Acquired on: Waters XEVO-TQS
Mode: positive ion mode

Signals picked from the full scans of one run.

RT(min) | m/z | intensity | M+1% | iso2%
6.09 | 799.087 | 1.8e7 | - | -
6.10 | 798.575 | 2.0e7 | - | -
6.14 | 269.778 | 4.0e7 | - | -
6.14 | 269.394 | 1.9e7 | - | -
6.24 | 358.377 | 2.1e7 | - | -
6.26 | 798.639 | 1.9e7 | - | -
6.26 | 798.831 | 1.9e7 | - | -
6.31 | 269.906 | 4.5e7 | - | -
6.31 | 269.650 | 3.7e7 | - | -
6.31 | 270.226 | 3.0e7 | - | -
6.31 | 269.458 | 2.9e7 | - | -
6.31 | 267.410 | 2.2e7 | - | -
6.33 | 267.922 | 5.4e7 | - | -
6.33 | 267.666 | 4.3e7 | - | -
6.33 | 268.306 | 2.9e7 | - | -
6.35 | 798.511 | 1.8e7 | - | -
6.37 | 267.858 | 5.2e7 | - | -
6.44 | 759.915 | 3.0e7 | - | -
6.44 | 759.531 | 2.7e7 | - | -
6.46 | 760.363 | 2.2e7 | - | -
6.47 | 267.474 | 3.2e7 | - | -
6.47 | 759.595 | 2.7e7 | - | -
6.49 | 758.763 | 3.2e7 | - | -
6.49 | 759.659 | 2.7e7 | - | -
6.51 | 758.571 | 3.2e7 | - | -
6.53 | 758.699 | 3.5e7 | - | -
6.58 | 686.243 | 1.8e7 | - | -
6.60 | 760.235 | 2.4e7 | - | -
6.61 | 759.403 | 2.7e7 | - | -
6.63 | 759.723 | 2.9e7 | - | -
6.63 | 759.467 | 2.7e7 | - | -
6.65 | 759.019 | 3.4e7 | - | -
6.65 | 758.635 | 3.2e7 | - | -
6.65 | 358.441 | 2.3e7 | - | -
6.67 | 758.315 | 3.5e7 | - | -
6.67 | 760.043 | 3.0e7 | - | -
6.67 | 757.483 | 3.0e7 | - | -
6.67 | 760.171 | 2.7e7 | - | -
6.69 | 269.970 | 4.2e7 | - | -
6.69 | 269.842 | 4.2e7 | - | -
6.69 | 760.491 | 1.9e7 | - | -
6.69 | 760.555 | 1.9e7 | - | -
6.69 | 686.307 | 1.7e7 | - | -
6.70 | 270.098 | 4.2e7 | - | -
6.70 | 270.162 | 3.5e7 | - | -
6.70 | 269.522 | 3.2e7 | - | -
6.72 | 686.051 | 1.9e7 | - | -
6.84 | 757.355 | 1.9e7 | - | -
6.86 | 760.427 | 1.9e7 | - | -
6.86 | 179.382 | 1.7e7 | - | -
6.88 | 178.550 | 2.4e7 | - | -
6.90 | 270.290 | 2.1e7 | - | -
6.93 | 760.299 | 2.3e7 | - | -
6.95 | 760.747 | 1.8e7 | - | -
6.97 | 760.875 | 1.7e7 | - | -
6.99 | 178.998 | 4.3e7 | - | -
7.00 | 268.114 | 5.2e7 | - | -
7.02 | 757.419 | 2.5e7 | - | -
7.04 | 759.275 | 2.6e7 | - | -
7.06 | 178.870 | 4.2e7 | - | -
7.06 | 178.678 | 3.3e7 | - | -
7.07 | 179.190 | 4.5e7 | - | -
7.07 | 179.126 | 4.2e7 | - | -
7.07 | 178.614 | 2.9e7 | - | -
7.16 | 179.062 | 4.9e7 | - | -
7.16 | 178.806 | 3.9e7 | - | -
7.16 | 179.254 | 3.8e7 | - | -
7.16 | 179.318 | 3.0e7 | - | -
7.18 | 178.934 | 4.4e7 | - | -
7.18 | 178.742 | 3.8e7 | - | -
7.34 | 161.969 | 2.0e7 | - | -
7.37 | 750.762 | 1.8e7 | - | -
7.43 | 250.701 | 3.5e7 | - | -
7.43 | 239.882 | 1.7e7 | - | -
7.50 | 161.713 | 1.8e7 | - | -
7.53 | 161.841 | 1.9e7 | - | -
7.62 | 250.957 | 3.7e7 | - | -
7.62 | 250.573 | 3.3e7 | - | -
7.62 | 622.362 | 1.9e7 | - | -
7.64 | 253.069 | 3.2e7 | - | -
7.66 | 161.649 | 1.8e7 | - | -
7.69 | 251.021 | 3.6e7 | - | -
7.69 | 253.133 | 2.9e7 | - | -
7.69 | 533.901 | 2.0e7 | - | -
7.74 | 149.996 | 1.7e7 | - | -
7.76 | 150.125 | 1.7e7 | - | -
7.78 | 750.954 | 1.7e7 | - | -
7.78 | 339.429 | 1.7e7 | - | -
7.83 | 269.458 | 1.6e7 | - | -
7.89 | 250.765 | 3.6e7 | - | -
7.89 | 666.208 | 1.7e7 | - | -
7.89 | 324.577 | 1.7e7 | - | -
7.89 | 666.080 | 1.7e7 | - | -
7.90 | 751.018 | 1.8e7 | - | -
7.92 | 621.914 | 1.7e7 | - | -
7.94 | 252.621 | 3.2e7 | - | -
7.96 | 178.678 | 2.6e7 | - | -
7.96 | 252.429 | 2.2e7 | - | -
7.97 | 250.893 | 3.6e7 | - | -
7.97 | 178.998 | 3.2e7 | - | -
7.97 | 252.493 | 2.5e7 | - | -
7.97 | 162.225 | 1.7e7 | - | -
7.99 | 250.829 | 3.5e7 | - | -
7.99 | 162.161 | 1.9e7 | - | -
8.03 | 578.324 | 1.9e7 | - | -
8.03 | 324.705 | 1.8e7 | - | -
8.05 | 233.864 | 2.0e7 | - | -
8.10 | 534.093 | 2.0e7 | - | -
8.10 | 533.965 | 1.9e7 | - | -
8.10 | 490.181 | 1.9e7 | - | -
8.12 | 622.234 | 1.9e7 | - | -
8.12 | 621.978 | 1.8e7 | - | -
8.15 | 161.905 | 2.1e7 | - | -
8.15 | 577.876 | 2.0e7 | - | -
8.15 | 534.285 | 2.0e7 | - | -
8.15 | 577.940 | 2.0e7 | - | -
8.15 | 233.672 | 1.9e7 | - | -
8.15 | 577.812 | 1.9e7 | - | -
8.15 | 577.748 | 1.8e7 | - | -
8.17 | 489.989 | 2.0e7 | - | -
8.17 | 324.961 | 1.7e7 | - | -
8.17 | 235.976 | 1.7e7 | - | -
8.19 | 578.068 | 2.0e7 | - | -
8.19 | 666.272 | 1.8e7 | - | -
8.19 | 181.111 | 1.6e7 | - | -
8.24 | 533.773 | 1.7e7 | - | -
8.24 | 233.544 | 1.7e7 | - | -
8.27 | 534.157 | 2.2e7 | - | -
8.27 | 622.298 | 1.9e7 | - | -
8.27 | 233.736 | 1.9e7 | - | -
8.27 | 235.656 | 1.7e7 | - | -
8.29 | 534.221 | 2.2e7 | - | -
8.29 | 118.241 | 1.8e7 | - | -
8.29 | 236.040 | 1.7e7 | - | -
8.31 | 233.992 | 2.0e7 | - | -
8.31 | 235.912 | 2.0e7 | - | -
8.31 | 233.800 | 1.9e7 | - | -
8.33 | 234.056 | 1.9e7 | - | -
8.33 | 233.608 | 1.8e7 | - | -
8.33 | 235.784 | 1.7e7 | - | -
8.35 | 578.004 | 2.0e7 | - | -
8.35 | 233.928 | 1.9e7 | - | -
8.36 | 252.685 | 3.1e7 | - | -
8.36 | 162.033 | 2.0e7 | - | -
8.38 | 236.104 | 1.9e7 | - | -
8.38 | 118.177 | 1.8e7 | - | -
8.42 | 250.637 | 3.3e7 | - | -
8.43 | 490.117 | 1.9e7 | - | -
8.43 | 490.245 | 1.8e7 | - | -
8.43 | 235.848 | 1.8e7 | - | -
8.43 | 235.592 | 1.8e7 | - | -
8.43 | 489.861 | 1.7e7 | - | -
8.45 | 578.132 | 2.1e7 | - | -
8.45 | 578.388 | 1.9e7 | - | -
8.45 | 621.850 | 1.8e7 | - | -
8.45 | 489.733 | 1.6e7 | - | -
8.47 | 117.921 | 1.7e7 | - | -
8.49 | 534.029 | 2.1e7 | - | -
8.50 | 490.309 | 1.9e7 | - | -
8.52 | 534.413 | 1.9e7 | - | -
8.52 | 622.426 | 1.8e7 | - | -
8.54 | 150.317 | 1.6e7 | - | -
8.56 | 533.837 | 1.8e7 | - | -
8.56 | 150.189 | 1.7e7 | - | -
8.59 | 150.253 | 1.8e7 | - | -
8.59 | 666.016 | 1.6e7 | - | -
8.63 | 150.125 | 1.8e7 | - | -
8.64 | 622.106 | 2.0e7 | - | -
8.68 | 179.062 | 3.3e7 | - | -
8.68 | 178.806 | 3.0e7 | - | -
8.68 | 179.254 | 2.7e7 | - | -
8.68 | 578.196 | 2.1e7 | - | -
8.68 | 622.170 | 1.9e7 | - | -
8.70 | 179.190 | 3.2e7 | - | -
8.70 | 622.042 | 1.9e7 | - | -
8.70 | 180.983 | 1.8e7 | - | -
8.75 | 178.742 | 2.8e7 | - | -
8.75 | 178.550 | 2.0e7 | - | -
8.79 | 490.053 | 1.8e7 | - | -
8.79 | 666.144 | 1.7e7 | - | -
8.79 | 118.049 | 1.7e7 | - | -
8.80 | 489.925 | 1.7e7 | - | -
8.84 | 178.614 | 2.3e7 | - | -
8.87 | 179.318 | 2.2e7 | - | -
8.89 | 534.349 | 2.0e7 | - | -
8.89 | 578.452 | 1.7e7 | - | -
8.94 | 161.777 | 2.0e7 | - | -
8.94 | 162.097 | 1.9e7 | - | -
8.96 | 179.126 | 3.3e7 | - | -
8.96 | 178.934 | 3.2e7 | - | -
8.96 | 178.870 | 3.2e7 | - | -
9.00 | 578.260 | 2.1e7 | - | -
9.03 | 180.919 | 1.8e7 | - | -
9.12 | 324.769 | 2.2e7 | - | -
9.14 | 324.897 | 1.9e7 | - | -
9.16 | 250.445 | 2.3e7 | - | -
9.16 | 340.005 | 1.9e7 | - | -
9.17 | 250.509 | 2.9e7 | - | -
9.17 | 342.053 | 2.4e7 | - | -
9.17 | 324.641 | 1.9e7 | - | -
